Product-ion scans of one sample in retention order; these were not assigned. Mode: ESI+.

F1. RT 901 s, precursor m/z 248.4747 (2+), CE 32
mz=220.9065 int=100
mz=202.8954 int=71
mz=188.9677 int=57
mz=99.0803 int=49
mz=202.9836 int=45
mz=80.9479 int=35
mz=159.0655 int=32
mz=216.0167 int=32
mz=227.4519 int=30
mz=206.9786 int=26

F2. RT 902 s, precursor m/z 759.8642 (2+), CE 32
mz=598.8909 int=100
mz=599.8922 int=29
mz=439.9158 int=24
mz=596.8963 int=18
mz=757.8627 int=17
mz=920.8363 int=11
mz=405.8746 int=10
mz=453.9285 int=9
mz=597.8975 int=9
mz=435.9204 int=8

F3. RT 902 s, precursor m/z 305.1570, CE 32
mz=305.1602 int=100
mz=220.8840 int=55
mz=218.8686 int=50
mz=202.8737 int=36
mz=219.8755 int=19
mz=290.9644 int=17
mz=201.8646 int=15
mz=67.9351 int=12
mz=234.9006 int=10
mz=203.8788 int=10

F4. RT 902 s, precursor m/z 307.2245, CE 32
mz=307.2222 int=100
mz=220.8777 int=24
mz=80.9483 int=19
mz=278.8525 int=17
mz=204.8750 int=15
mz=202.8728 int=14
mz=218.8694 int=13
mz=222.8832 int=13
mz=203.8776 int=11
mz=221.8811 int=8

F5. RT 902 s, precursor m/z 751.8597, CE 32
mz=227.9636 int=100
mz=105.6972 int=92
mz=398.8078 int=82
mz=162.2716 int=77
mz=56.6199 int=74

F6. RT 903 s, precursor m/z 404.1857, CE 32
mz=111.1171 int=100
mz=248.0354 int=88
mz=238.6650 int=45
mz=240.5441 int=45

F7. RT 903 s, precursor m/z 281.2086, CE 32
mz=180.8890 int=100
mz=208.8846 int=92
mz=57.0702 int=80
mz=80.9475 int=80
mz=81.0704 int=72
mz=226.8928 int=69
mz=84.9597 int=69
mz=123.1171 int=66
mz=165.0916 int=66
mz=99.0450 int=65

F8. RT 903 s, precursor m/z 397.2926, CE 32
mz=397.2923 int=100
mz=257.0490 int=5
mz=313.1113 int=3
mz=239.0406 int=3
mz=387.1846 int=3
mz=275.0597 int=2
mz=369.1758 int=2
mz=341.1033 int=2
mz=331.1242 int=2
mz=80.9473 int=1

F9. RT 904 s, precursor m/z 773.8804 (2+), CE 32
mz=598.8909 int=100
mz=439.9158 int=49
mz=757.8616 int=40
mz=916.8422 int=34
mz=599.8936 int=32
mz=584.9081 int=26
mz=596.9011 int=25
mz=612.8994 int=20
mz=405.8721 int=19
mz=758.8576 int=17

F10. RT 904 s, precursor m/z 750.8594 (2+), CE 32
mz=598.8888 int=100
mz=439.9183 int=44
mz=599.8923 int=34
mz=596.8932 int=29
mz=437.9170 int=26
mz=453.9287 int=22
mz=302.7937 int=19
mz=435.9238 int=18

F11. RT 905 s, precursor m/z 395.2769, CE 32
mz=395.2771 int=100
mz=80.9478 int=1

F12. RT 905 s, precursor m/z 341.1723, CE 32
mz=341.1693 int=100
mz=312.9227 int=4
mz=80.9470 int=3
mz=308.2807 int=3

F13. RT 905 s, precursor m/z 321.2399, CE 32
mz=306.9410 int=100
mz=289.1770 int=93
mz=222.8834 int=83
mz=303.2309 int=72
mz=80.9478 int=61
mz=206.8908 int=53
mz=188.8774 int=47
mz=220.8663 int=44
mz=204.8759 int=42
mz=277.0988 int=41

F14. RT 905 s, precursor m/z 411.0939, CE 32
mz=411.0933 int=100
mz=80.9476 int=7
mz=337.2019 int=5
mz=244.7220 int=3

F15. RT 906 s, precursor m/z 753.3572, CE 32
mz=439.9140 int=100
mz=302.7961 int=46
mz=598.8958 int=43
mz=397.8971 int=35
mz=80.9471 int=32
mz=303.7984 int=31

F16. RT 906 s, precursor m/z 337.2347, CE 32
mz=337.2301 int=100
mz=218.8672 int=82
mz=202.8736 int=60
mz=220.8840 int=52
mz=308.9782 int=50
mz=290.9633 int=41
mz=201.8659 int=20
mz=189.0058 int=20
mz=319.1957 int=19
mz=208.8840 int=16

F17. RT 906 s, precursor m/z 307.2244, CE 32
mz=220.8856 int=100
mz=80.9483 int=80
mz=222.8825 int=51
mz=218.8677 int=51
mz=278.8553 int=40
mz=221.8848 int=38
mz=204.8722 int=38
mz=202.8741 int=37
mz=84.9596 int=31
mz=206.8883 int=30

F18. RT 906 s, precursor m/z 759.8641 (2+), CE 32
mz=598.8914 int=100
mz=599.8912 int=31
mz=439.9163 int=26
mz=757.8667 int=19
mz=596.8975 int=16
mz=405.8756 int=12
mz=453.9310 int=12
mz=435.9208 int=11
mz=920.8402 int=11
mz=584.9018 int=8

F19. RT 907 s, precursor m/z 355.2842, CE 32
mz=155.1429 int=100
mz=95.0856 int=83
mz=71.0856 int=62
mz=81.0700 int=59
mz=109.1011 int=44
mz=57.0702 int=42
mz=85.1012 int=38
mz=83.0854 int=36
mz=97.1013 int=36
mz=245.2258 int=30

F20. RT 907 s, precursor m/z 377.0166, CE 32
mz=80.9478 int=100
mz=296.9533 int=93
mz=349.4092 int=81
mz=257.1394 int=70
mz=328.3990 int=53
mz=202.8728 int=47
mz=82.9450 int=45
mz=86.0862 int=42
mz=99.0793 int=41
mz=316.9573 int=37

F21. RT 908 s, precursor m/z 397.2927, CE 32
mz=397.2936 int=100
mz=80.9478 int=2
mz=111.0110 int=1
mz=91.0539 int=1
mz=95.0163 int=1
mz=122.1271 int=1
mz=153.9388 int=1

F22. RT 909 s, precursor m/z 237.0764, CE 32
mz=224.0642 int=100
mz=99.0799 int=27
mz=197.9277 int=26
mz=205.9894 int=18
mz=208.0710 int=18
mz=80.9475 int=17
mz=149.0589 int=15
mz=223.9938 int=10
mz=180.9251 int=9
mz=195.9113 int=9

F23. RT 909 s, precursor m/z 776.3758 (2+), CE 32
mz=598.8935 int=100
mz=439.9170 int=79
mz=599.8918 int=39
mz=757.8649 int=36
mz=440.9178 int=22
mz=758.8653 int=19
mz=584.9067 int=17
mz=600.8903 int=17
mz=397.9045 int=16
mz=612.8860 int=16

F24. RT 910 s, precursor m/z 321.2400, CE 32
mz=321.2433 int=100
mz=303.2293 int=7
mz=293.1254 int=6
mz=275.1191 int=5
mz=173.0129 int=3
mz=174.9921 int=3
mz=189.0082 int=3
mz=306.9428 int=3
mz=222.8865 int=2
mz=206.8916 int=2

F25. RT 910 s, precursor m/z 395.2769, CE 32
mz=80.9479 int=100
mz=100.9361 int=46
mz=130.8542 int=40

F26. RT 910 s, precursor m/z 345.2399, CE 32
mz=345.2418 int=100
mz=327.2293 int=42
mz=296.9539 int=15
mz=314.9639 int=8
mz=202.8730 int=7
mz=278.9415 int=6
mz=220.8839 int=4
mz=308.9764 int=3
mz=218.8696 int=3
mz=80.9480 int=3

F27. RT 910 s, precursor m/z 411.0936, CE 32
mz=411.0932 int=100
mz=80.9476 int=8
mz=379.2268 int=3

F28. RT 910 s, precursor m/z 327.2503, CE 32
mz=327.2523 int=100
mz=98.9842 int=30
mz=174.9924 int=8
mz=80.9484 int=5
mz=313.2043 int=3
mz=82.9447 int=2
mz=251.0016 int=2
mz=310.9764 int=1

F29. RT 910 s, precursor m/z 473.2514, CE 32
mz=473.2463 int=100
mz=199.0215 int=52
mz=80.9479 int=35
mz=349.1133 int=17
mz=202.8710 int=16
mz=466.8171 int=14

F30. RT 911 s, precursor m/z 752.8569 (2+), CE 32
mz=598.8939 int=100
mz=439.9124 int=54
mz=599.8917 int=37
mz=596.8976 int=16
mz=597.9037 int=15
mz=440.9143 int=15
mz=405.8749 int=15
mz=435.9307 int=13
mz=757.8541 int=13
mz=397.9106 int=12

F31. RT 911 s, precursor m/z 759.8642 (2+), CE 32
mz=598.8904 int=100
mz=599.8913 int=30
mz=439.9155 int=24
mz=757.8649 int=19
mz=596.8971 int=17
mz=405.8738 int=11
mz=453.9275 int=11
mz=435.9189 int=11
mz=920.8295 int=10
mz=597.9016 int=9

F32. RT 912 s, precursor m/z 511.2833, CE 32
mz=142.9385 int=100
mz=80.9478 int=4

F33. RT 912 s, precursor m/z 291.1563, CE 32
mz=218.8679 int=100
mz=249.1853 int=73
mz=220.8826 int=36
mz=176.0800 int=29
mz=208.8820 int=27
mz=259.1162 int=26
mz=84.9377 int=21
mz=202.8709 int=18
mz=219.8716 int=18
mz=72.9367 int=16

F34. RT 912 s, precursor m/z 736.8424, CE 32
mz=439.9152 int=100
mz=614.2576 int=51
mz=310.0014 int=50
mz=73.8823 int=46
mz=190.8739 int=43
mz=283.9722 int=39

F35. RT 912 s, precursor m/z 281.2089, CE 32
mz=165.0912 int=100
mz=81.0696 int=89
mz=180.8878 int=88
mz=80.9475 int=84
mz=226.8912 int=82
mz=95.0853 int=80
mz=208.8824 int=73
mz=109.1011 int=68
mz=238.8970 int=59
mz=69.0702 int=55

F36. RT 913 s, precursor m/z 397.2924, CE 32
mz=397.2945 int=100
mz=80.9479 int=3
mz=95.0154 int=2
mz=312.2093 int=2
mz=69.0445 int=1

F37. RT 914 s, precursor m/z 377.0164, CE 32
mz=349.4110 int=100
mz=296.9532 int=74
mz=80.9480 int=65
mz=340.4053 int=51
mz=218.8663 int=49
mz=316.9632 int=45
mz=227.2040 int=44
mz=236.8900 int=40
mz=278.9446 int=38

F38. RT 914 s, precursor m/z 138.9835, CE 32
mz=91.4442 int=100
mz=68.3496 int=81
mz=74.4474 int=78

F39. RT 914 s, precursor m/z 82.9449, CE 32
mz=56.0499 int=100
mz=55.0547 int=85

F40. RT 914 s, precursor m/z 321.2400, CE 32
mz=306.9427 int=100
mz=222.8812 int=96
mz=303.2304 int=88
mz=220.8700 int=79
mz=80.9478 int=72
mz=206.8886 int=66
mz=204.8744 int=63
mz=277.0953 int=49
mz=275.1128 int=48
mz=304.1338 int=42

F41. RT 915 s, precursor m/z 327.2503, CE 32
mz=327.2510 int=100
mz=98.9843 int=15
mz=174.9925 int=4
mz=80.9479 int=4
mz=204.8687 int=1
mz=313.2054 int=1
mz=82.9447 int=1
mz=81.0696 int=1

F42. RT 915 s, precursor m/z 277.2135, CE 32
mz=235.1689 int=100
mz=277.2171 int=60
mz=208.8828 int=46
mz=72.9373 int=25
mz=190.8742 int=18
mz=84.9597 int=16
mz=179.1079 int=15
mz=57.0701 int=13
mz=206.8686 int=13
mz=207.8783 int=12

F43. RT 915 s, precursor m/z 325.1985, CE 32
mz=202.8733 int=100
mz=220.8841 int=92
mz=296.9530 int=72
mz=218.8670 int=68
mz=308.9719 int=54
mz=290.9620 int=54
mz=314.9620 int=48
mz=80.9481 int=44
mz=278.9426 int=33
mz=201.8658 int=25

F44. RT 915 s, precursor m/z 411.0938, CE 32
mz=411.0925 int=100
mz=80.9478 int=9
mz=327.9999 int=4
mz=239.1691 int=4
mz=113.0462 int=4
mz=75.0956 int=3

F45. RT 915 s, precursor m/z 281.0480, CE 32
mz=165.0913 int=100
mz=95.0853 int=73
mz=208.8832 int=71
mz=180.8869 int=56
mz=226.8920 int=49
mz=109.1009 int=48
mz=84.9598 int=46
mz=99.0438 int=43
mz=281.0475 int=42
mz=197.8918 int=41

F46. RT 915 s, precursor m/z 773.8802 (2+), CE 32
mz=598.8907 int=100
mz=439.9175 int=42
mz=757.8621 int=38
mz=916.8457 int=35
mz=599.8947 int=29
mz=584.9062 int=25
mz=596.8935 int=24
mz=758.8629 int=18
mz=917.8575 int=16
mz=612.9051 int=16

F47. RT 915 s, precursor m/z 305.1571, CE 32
mz=305.1592 int=100
mz=220.8838 int=56
mz=218.8683 int=43
mz=202.8735 int=36
mz=201.8656 int=15
mz=219.8741 int=14
mz=290.9626 int=14
mz=203.8801 int=13
mz=67.9353 int=11
mz=234.8999 int=8

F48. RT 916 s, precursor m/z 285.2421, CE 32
mz=243.1935 int=100
mz=84.9596 int=66
mz=80.9477 int=44
mz=256.8833 int=36
mz=95.0850 int=25
mz=109.1020 int=23
mz=258.8714 int=21
mz=200.8967 int=21
mz=238.8726 int=21
mz=199.8893 int=18

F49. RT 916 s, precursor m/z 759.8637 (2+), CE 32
mz=598.8909 int=100
mz=599.8926 int=31
mz=439.9156 int=24
mz=757.8664 int=20
mz=596.8951 int=17
mz=405.8738 int=12
mz=920.8326 int=11
mz=453.9273 int=10
mz=435.9190 int=10
mz=597.9016 int=8

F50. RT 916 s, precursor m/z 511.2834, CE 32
mz=142.9386 int=100

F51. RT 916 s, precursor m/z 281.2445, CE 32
mz=281.2482 int=100
mz=165.0918 int=13
mz=208.8834 int=13
mz=180.8894 int=11
mz=84.9610 int=10
mz=95.0861 int=10
mz=80.9483 int=9
mz=263.2369 int=9
mz=225.8858 int=8
mz=226.8924 int=7

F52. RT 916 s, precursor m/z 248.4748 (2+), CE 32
mz=220.9068 int=100
mz=202.8964 int=73
mz=188.9677 int=69
mz=99.0802 int=65
mz=202.9847 int=56
mz=159.0649 int=46
mz=227.4520 int=41
mz=80.9476 int=41
mz=170.9581 int=40
mz=216.0178 int=36

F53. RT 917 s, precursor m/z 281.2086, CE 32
mz=208.8833 int=100
mz=226.8953 int=89
mz=57.0703 int=87
mz=95.0857 int=71
mz=197.8916 int=70
mz=80.9479 int=70
mz=225.8870 int=68
mz=165.0928 int=66
mz=109.1016 int=63
mz=69.0705 int=59

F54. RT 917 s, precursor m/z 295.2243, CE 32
mz=266.8239 int=100
mz=208.8837 int=96
mz=236.8781 int=82
mz=250.8951 int=72
mz=190.8743 int=59
mz=254.8904 int=49
mz=277.2181 int=36
mz=218.8656 int=34
mz=219.8719 int=33
mz=164.9219 int=31

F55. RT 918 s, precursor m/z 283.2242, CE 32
mz=283.2216 int=100
mz=95.0848 int=2
mz=84.9589 int=2
mz=109.1004 int=2
mz=265.2513 int=1
mz=81.0693 int=1
mz=69.0693 int=1
mz=83.0853 int=1
mz=135.1162 int=1
mz=71.0856 int=1

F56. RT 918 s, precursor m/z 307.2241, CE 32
mz=307.2202 int=100
mz=220.8829 int=11
mz=222.8788 int=7
mz=80.9470 int=6
mz=218.8664 int=5
mz=202.8695 int=4
mz=278.8450 int=4
mz=203.8728 int=3
mz=265.1721 int=3
mz=221.8789 int=3

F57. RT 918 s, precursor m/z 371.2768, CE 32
mz=371.2752 int=100
mz=73.0469 int=18
mz=322.9555 int=17
mz=285.0104 int=17
mz=304.9411 int=15
mz=91.0577 int=14
mz=355.0672 int=13
mz=202.8729 int=12
mz=310.9335 int=11
mz=220.8834 int=6

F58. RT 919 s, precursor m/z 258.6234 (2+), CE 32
mz=245.0495 int=100
mz=215.0393 int=88
mz=212.9464 int=50
mz=473.1985 int=42
mz=230.9563 int=24
mz=455.1869 int=22
mz=243.9350 int=21
mz=218.8687 int=20
mz=319.1951 int=20
mz=84.9600 int=19

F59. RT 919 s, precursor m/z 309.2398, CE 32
mz=208.8826 int=100
mz=72.9372 int=45
mz=262.8945 int=41
mz=190.8733 int=41
mz=80.9481 int=28
mz=206.8689 int=28
mz=294.9543 int=28
mz=236.8783 int=28
mz=191.8795 int=21
mz=209.8873 int=18

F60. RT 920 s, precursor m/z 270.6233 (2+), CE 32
mz=479.1871 int=100
mz=343.1942 int=61
mz=480.1911 int=20
mz=136.9312 int=19
mz=154.9411 int=14
mz=497.1945 int=13
mz=210.9281 int=11
mz=210.9750 int=11
mz=344.1997 int=11
mz=192.9567 int=8

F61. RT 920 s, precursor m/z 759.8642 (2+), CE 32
mz=598.8909 int=100
mz=599.8909 int=31
mz=439.9144 int=23
mz=757.8665 int=17
mz=596.8967 int=15
mz=920.8330 int=11
mz=453.9284 int=11
mz=405.8720 int=10
mz=435.9207 int=10
mz=597.9012 int=8

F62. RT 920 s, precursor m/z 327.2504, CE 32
mz=327.2506 int=100
mz=98.9842 int=8
mz=174.9925 int=2
mz=80.9480 int=1
mz=250.9987 int=1

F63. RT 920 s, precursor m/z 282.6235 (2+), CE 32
mz=503.1869 int=100
mz=367.1948 int=69
mz=250.1776 int=27
mz=504.1911 int=23
mz=136.9316 int=17
mz=368.2005 int=11
mz=210.9693 int=11
mz=154.9420 int=11
mz=192.9571 int=8
mz=228.9788 int=5

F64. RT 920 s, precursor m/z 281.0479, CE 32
mz=81.0700 int=100
mz=95.0861 int=74
mz=281.0501 int=68
mz=180.8888 int=66
mz=208.8822 int=66
mz=165.0934 int=61
mz=80.9481 int=60
mz=67.0546 int=60
mz=217.9521 int=51
mz=226.8895 int=47

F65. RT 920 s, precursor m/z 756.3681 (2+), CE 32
mz=598.8917 int=100
mz=596.9005 int=91
mz=439.9151 int=47
mz=914.8528 int=41
mz=916.8330 int=32
mz=594.8945 int=26
mz=599.8969 int=26
mz=612.8911 int=26
mz=915.8478 int=25
mz=405.8768 int=24

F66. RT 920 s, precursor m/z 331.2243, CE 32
mz=331.2224 int=100
mz=98.9841 int=7
mz=176.9910 int=1
mz=88.0759 int=1
mz=207.1014 int=1
mz=269.9661 int=1
mz=275.1301 int=1
mz=82.9444 int=1
mz=199.8898 int=1

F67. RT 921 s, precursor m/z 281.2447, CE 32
mz=281.2466 int=100
mz=95.0859 int=12
mz=81.0701 int=10
mz=165.0911 int=9
mz=180.8900 int=8
mz=250.1777 int=7
mz=80.9477 int=7
mz=109.1021 int=6
mz=83.0862 int=6
mz=217.9517 int=6

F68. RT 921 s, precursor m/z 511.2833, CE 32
mz=142.9387 int=100

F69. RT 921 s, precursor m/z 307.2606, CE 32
mz=220.8814 int=100
mz=202.8704 int=68
mz=218.8668 int=54
mz=204.8717 int=52
mz=278.8493 int=48
mz=80.9473 int=44
mz=222.8830 int=39
mz=221.8795 int=32
mz=265.1765 int=32
mz=206.8835 int=31

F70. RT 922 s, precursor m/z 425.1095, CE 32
mz=425.1049 int=100
mz=365.1933 int=46
mz=281.1371 int=12
mz=423.2545 int=12
mz=80.9475 int=8
mz=54.0068 int=3

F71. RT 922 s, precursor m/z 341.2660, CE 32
mz=341.2675 int=100
mz=285.1741 int=11
mz=303.1847 int=3
mz=267.1657 int=3
mz=198.1859 int=3
mz=170.1534 int=3
mz=80.9478 int=3
mz=302.7593 int=2
mz=324.9506 int=2
mz=204.8743 int=2

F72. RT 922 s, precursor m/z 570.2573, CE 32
mz=164.9213 int=100
mz=124.9377 int=64
mz=167.9815 int=61
mz=80.9484 int=57
mz=509.1981 int=29
mz=172.9447 int=29
mz=302.7785 int=28
mz=185.9911 int=28
mz=225.9572 int=27
mz=207.1150 int=26

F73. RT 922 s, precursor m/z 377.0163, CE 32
mz=285.1755 int=100
mz=349.4085 int=89
mz=296.9530 int=42
mz=202.8749 int=31
mz=316.9562 int=30
mz=278.9403 int=26
mz=359.2264 int=25
mz=348.4070 int=25
mz=80.9482 int=22
mz=358.4083 int=21

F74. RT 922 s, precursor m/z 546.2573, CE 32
mz=546.2574 int=100
mz=80.9475 int=46
mz=104.4160 int=26
mz=64.8146 int=24

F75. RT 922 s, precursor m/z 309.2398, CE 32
mz=208.8830 int=100
mz=99.0627 int=48
mz=190.8746 int=47
mz=72.9375 int=40
mz=262.8962 int=38
mz=80.9482 int=32
mz=294.9567 int=32
mz=206.8681 int=29
mz=224.8780 int=25
mz=236.8785 int=25

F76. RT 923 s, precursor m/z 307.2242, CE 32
mz=307.2214 int=100
mz=220.8833 int=7
mz=218.8678 int=4
mz=80.9472 int=4
mz=202.8706 int=3
mz=221.8799 int=2
mz=278.8473 int=2
mz=222.8809 int=2
mz=204.8687 int=2
mz=219.8699 int=2

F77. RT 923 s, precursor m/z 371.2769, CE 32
mz=371.2770 int=100
mz=161.0297 int=10
mz=322.9514 int=4
mz=285.0082 int=4
mz=73.0470 int=3
mz=91.0578 int=3
mz=304.9430 int=3
mz=355.0698 int=3
mz=310.9330 int=3
mz=218.8681 int=2

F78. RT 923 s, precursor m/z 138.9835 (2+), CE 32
mz=219.8668 int=100
mz=63.8123 int=88
mz=129.6537 int=79
mz=116.0419 int=78

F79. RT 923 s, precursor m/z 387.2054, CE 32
mz=285.1734 int=100
mz=267.1638 int=33
mz=303.1838 int=24
mz=341.1986 int=16
mz=299.1908 int=6
mz=373.1927 int=6
mz=112.9911 int=4
mz=80.9477 int=4

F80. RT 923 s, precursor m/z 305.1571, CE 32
mz=305.1591 int=100
mz=220.8842 int=55
mz=218.8685 int=47
mz=202.8734 int=36
mz=219.8752 int=16
mz=290.9630 int=16
mz=201.8660 int=14
mz=67.9350 int=14
mz=203.8795 int=10
mz=234.9009 int=9

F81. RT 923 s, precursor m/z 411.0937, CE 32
mz=411.0937 int=100
mz=80.9476 int=14
mz=57.0702 int=9
mz=84.0809 int=8
mz=302.7844 int=8
mz=164.9208 int=6
mz=71.0857 int=6
mz=215.9287 int=6
mz=89.0599 int=6
mz=76.9711 int=5

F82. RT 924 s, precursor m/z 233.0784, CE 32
mz=201.0450 int=100
mz=173.0486 int=78
mz=155.0382 int=28
mz=233.0755 int=24
mz=219.0285 int=24
mz=84.9596 int=21
mz=191.0580 int=16
mz=99.0801 int=14
mz=205.0070 int=13
mz=100.9906 int=12

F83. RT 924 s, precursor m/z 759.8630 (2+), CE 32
mz=598.8910 int=100
mz=599.8923 int=36
mz=439.9159 int=25
mz=757.8654 int=18
mz=405.8724 int=12
mz=920.8409 int=11
mz=600.8899 int=11
mz=453.9270 int=10
mz=435.9206 int=10
mz=596.8991 int=8

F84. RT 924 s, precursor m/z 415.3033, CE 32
mz=415.3035 int=100
mz=123.0236 int=2
mz=80.9477 int=1
mz=91.0545 int=1
mz=260.0865 int=1
mz=282.2758 int=1

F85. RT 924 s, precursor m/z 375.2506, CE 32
mz=375.2508 int=100
mz=249.1113 int=1
mz=343.2175 int=1
mz=361.2349 int=1
mz=80.9476 int=1
mz=346.8948 int=1
mz=248.9151 int=1
mz=103.9974 int=1
mz=195.0171 int=1

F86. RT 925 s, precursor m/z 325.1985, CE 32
mz=220.8849 int=100
mz=296.9532 int=98
mz=202.8724 int=91
mz=308.9734 int=72
mz=218.8683 int=63
mz=314.9644 int=58
mz=290.9628 int=55
mz=80.9476 int=54
mz=278.9435 int=42
mz=84.9376 int=23

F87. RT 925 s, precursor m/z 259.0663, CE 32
mz=245.0498 int=100
mz=215.0405 int=90
mz=212.9450 int=33
mz=84.9598 int=27
mz=185.0296 int=25
mz=218.8673 int=20
mz=230.9573 int=18
mz=80.9482 int=17
mz=227.0492 int=16
mz=201.0222 int=10

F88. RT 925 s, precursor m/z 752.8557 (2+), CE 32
mz=598.8919 int=100
mz=439.9194 int=56
mz=599.8982 int=40
mz=596.8871 int=20
mz=405.8745 int=20
mz=435.9246 int=16
mz=757.8410 int=16
mz=711.8159 int=13
mz=538.8715 int=11
mz=526.8365 int=11

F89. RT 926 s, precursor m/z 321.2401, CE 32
mz=321.2406 int=100

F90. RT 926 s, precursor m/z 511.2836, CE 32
mz=142.9388 int=100

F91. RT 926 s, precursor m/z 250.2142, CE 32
mz=250.2172 int=100
mz=173.0113 int=42
mz=98.9842 int=40
mz=145.9672 int=30
mz=161.0094 int=29
mz=232.0754 int=26
mz=235.9618 int=23
mz=80.9472 int=22
mz=163.9765 int=13
mz=219.0578 int=12

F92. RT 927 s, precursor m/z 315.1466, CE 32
mz=80.9478 int=100
mz=301.0614 int=90
mz=189.0078 int=71
mz=283.1181 int=42
mz=296.2976 int=41
mz=187.1120 int=35
mz=301.1318 int=34
mz=214.9131 int=34
mz=300.2622 int=32

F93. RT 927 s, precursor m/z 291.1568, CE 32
mz=291.1535 int=100
mz=218.8663 int=63
mz=249.1878 int=35
mz=220.8833 int=30
mz=259.1136 int=24
mz=201.8627 int=14
mz=72.9373 int=14
mz=208.8853 int=14
mz=202.8710 int=13
mz=176.0811 int=12

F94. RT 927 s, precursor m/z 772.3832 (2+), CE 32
mz=598.8962 int=100
mz=596.9014 int=51
mz=439.9156 int=41
mz=757.8563 int=39
mz=599.8937 int=36
mz=755.8724 int=31
mz=437.9201 int=27
mz=612.8916 int=26
mz=584.9099 int=22
mz=916.8353 int=21

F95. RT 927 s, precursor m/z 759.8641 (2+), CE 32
mz=598.8915 int=100
mz=599.8915 int=31
mz=439.9162 int=26
mz=757.8635 int=18
mz=596.8973 int=17
mz=435.9221 int=11
mz=405.8751 int=11
mz=453.9287 int=11
mz=920.8422 int=10
mz=597.9036 int=9

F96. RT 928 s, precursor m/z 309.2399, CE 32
mz=208.8828 int=100
mz=72.9370 int=54
mz=190.8732 int=43
mz=80.9478 int=34
mz=262.8954 int=30
mz=206.8683 int=29
mz=294.9546 int=29
mz=236.8803 int=28
mz=224.8790 int=25
mz=218.8661 int=21

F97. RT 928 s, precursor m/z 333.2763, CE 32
mz=333.2765 int=100
mz=218.8656 int=5
mz=287.1297 int=3
mz=202.8718 int=3
mz=220.8810 int=2
mz=80.9475 int=1
mz=219.8727 int=1
mz=291.8765 int=1
mz=196.0828 int=1
mz=315.1958 int=1

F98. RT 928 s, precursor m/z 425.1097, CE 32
mz=425.1065 int=100
mz=365.1943 int=37
mz=423.2537 int=11
mz=281.1365 int=9
mz=80.9476 int=5
mz=146.0202 int=5
mz=200.1044 int=4
mz=324.2406 int=4

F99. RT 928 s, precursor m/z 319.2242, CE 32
mz=220.8838 int=100
mz=319.2224 int=78
mz=218.8677 int=71
mz=202.8735 int=69
mz=304.9411 int=30
mz=201.8651 int=19
mz=219.8731 int=19
mz=67.9350 int=17
mz=203.8779 int=15
mz=234.9009 int=14

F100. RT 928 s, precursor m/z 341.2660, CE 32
mz=341.2668 int=100
mz=279.1850 int=2
mz=325.1005 int=2
mz=120.9514 int=2
mz=173.0822 int=2

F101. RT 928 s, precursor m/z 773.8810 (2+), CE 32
mz=598.8923 int=100
mz=439.9178 int=45
mz=757.8701 int=36
mz=916.8391 int=34
mz=599.8896 int=28
mz=584.9162 int=26
mz=596.9039 int=24
mz=917.8290 int=18
mz=758.8656 int=17
mz=453.9242 int=17

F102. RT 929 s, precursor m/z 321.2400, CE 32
mz=321.2404 int=100
mz=306.9377 int=1

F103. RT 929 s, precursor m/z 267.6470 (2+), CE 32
mz=313.2051 int=100
mz=240.0993 int=88
mz=184.0735 int=75
mz=148.5324 int=64
mz=129.5245 int=57
mz=157.5377 int=47
mz=295.1944 int=40
mz=267.6472 int=38
mz=86.0965 int=23
mz=120.5189 int=22

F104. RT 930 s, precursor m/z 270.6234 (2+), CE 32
mz=256.0074 int=100
mz=210.9352 int=76
mz=240.0084 int=45
mz=228.9507 int=39
mz=479.1878 int=33
mz=196.9278 int=31
mz=218.8907 int=28
mz=224.9524 int=26
mz=257.0334 int=21
mz=214.9424 int=16

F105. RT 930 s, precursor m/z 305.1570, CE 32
mz=305.1588 int=100
mz=220.8840 int=52
mz=218.8685 int=43
mz=202.8734 int=34
mz=201.8659 int=17
mz=219.8753 int=16
mz=290.9634 int=14
mz=67.9351 int=13
mz=203.8794 int=12
mz=234.9001 int=9

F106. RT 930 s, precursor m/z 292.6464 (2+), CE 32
mz=240.0997 int=100
mz=256.0168 int=19
mz=314.0303 int=17
mz=57.0702 int=14
mz=71.0858 int=11
mz=86.0963 int=11
mz=220.8834 int=11
mz=181.0259 int=11
mz=125.0012 int=11
mz=331.1779 int=10

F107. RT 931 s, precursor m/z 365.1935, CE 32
mz=365.1938 int=100
mz=336.9312 int=6
mz=218.8679 int=4
mz=202.8742 int=2
mz=318.9229 int=2
mz=309.1337 int=2
mz=129.1031 int=1

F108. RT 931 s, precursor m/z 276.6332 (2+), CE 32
mz=235.1690 int=100
mz=208.8839 int=64
mz=72.9369 int=34
mz=190.8734 int=26
mz=206.8689 int=17
mz=236.8788 int=16
mz=240.0988 int=16
mz=179.1058 int=15
mz=224.8779 int=15
mz=187.0984 int=13

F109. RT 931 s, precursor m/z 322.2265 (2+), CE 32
mz=322.2273 int=100
mz=217.1274 int=48
mz=112.0282 int=27
mz=359.2103 int=25
mz=285.1739 int=24
mz=131.0017 int=23
mz=223.0491 int=18
mz=57.0702 int=12
mz=149.0123 int=12
mz=71.0856 int=11

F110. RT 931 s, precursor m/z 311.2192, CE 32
mz=142.9381 int=100
mz=225.0388 int=64
mz=218.8646 int=33
mz=109.0999 int=29
mz=107.0506 int=25
mz=73.0462 int=23
mz=50.9008 int=20
mz=95.0846 int=20
mz=97.1001 int=19
mz=62.0599 int=18

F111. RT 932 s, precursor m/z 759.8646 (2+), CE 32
mz=598.8911 int=100
mz=599.8925 int=32
mz=439.9160 int=25
mz=757.8666 int=19
mz=596.8978 int=15
mz=405.8736 int=12
mz=453.9280 int=12
mz=920.8378 int=11
mz=435.9215 int=11
mz=597.9024 int=8

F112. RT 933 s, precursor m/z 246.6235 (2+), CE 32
mz=233.0427 int=100
mz=219.0266 int=75
mz=183.9118 int=48
mz=201.0150 int=42
mz=449.1994 int=41
mz=203.0335 int=34
mz=157.0867 int=32
mz=215.0905 int=28
mz=215.0331 int=28
mz=136.9327 int=23

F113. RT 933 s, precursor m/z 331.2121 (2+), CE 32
mz=331.2168 int=100
mz=316.1776 int=60
mz=98.9844 int=22
mz=285.1736 int=14
mz=238.1329 int=9
mz=303.1901 int=8
mz=269.9715 int=4
mz=176.9888 int=4
mz=267.1664 int=4
mz=80.9479 int=4

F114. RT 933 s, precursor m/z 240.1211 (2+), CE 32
mz=105.0336 int=100
mz=211.9853 int=84
mz=99.0810 int=76
mz=86.0968 int=72
mz=125.0011 int=64
mz=181.0261 int=59
mz=225.9991 int=43
mz=80.9473 int=42
mz=227.0023 int=40
mz=404.2955 int=35

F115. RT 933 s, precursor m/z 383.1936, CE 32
mz=80.9481 int=100
mz=302.7999 int=13
mz=179.0715 int=10

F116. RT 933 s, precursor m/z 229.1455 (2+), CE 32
mz=229.1468 int=100
mz=147.0841 int=34
mz=136.9541 int=16
mz=182.9420 int=16
mz=215.0416 int=15
mz=196.9555 int=14
mz=214.9670 int=13
mz=215.1464 int=11
mz=116.0712 int=9
mz=200.9517 int=9

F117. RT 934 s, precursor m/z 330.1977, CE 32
mz=315.1743 int=100
mz=237.1279 int=31
mz=330.1943 int=7
mz=98.9844 int=6

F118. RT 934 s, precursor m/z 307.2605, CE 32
mz=220.8859 int=100
mz=202.8727 int=76
mz=218.8656 int=54
mz=222.8827 int=47
mz=204.8728 int=47
mz=203.8734 int=39
mz=219.8749 int=35
mz=278.8480 int=34
mz=51.9399 int=28
mz=80.9479 int=28

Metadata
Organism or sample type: Homo sapiens
Mass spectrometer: Thermo Q Exactive HF-X Orbitrap
Sample: material: seminal plasma; clinical group: normal semen quality; birth outcome: Live birth; seminal quality: NSQ; chromatography: Reversed phase; Acquity UPLC HSS T3 C18 (100 x 2.1mm, 1.8um)
Data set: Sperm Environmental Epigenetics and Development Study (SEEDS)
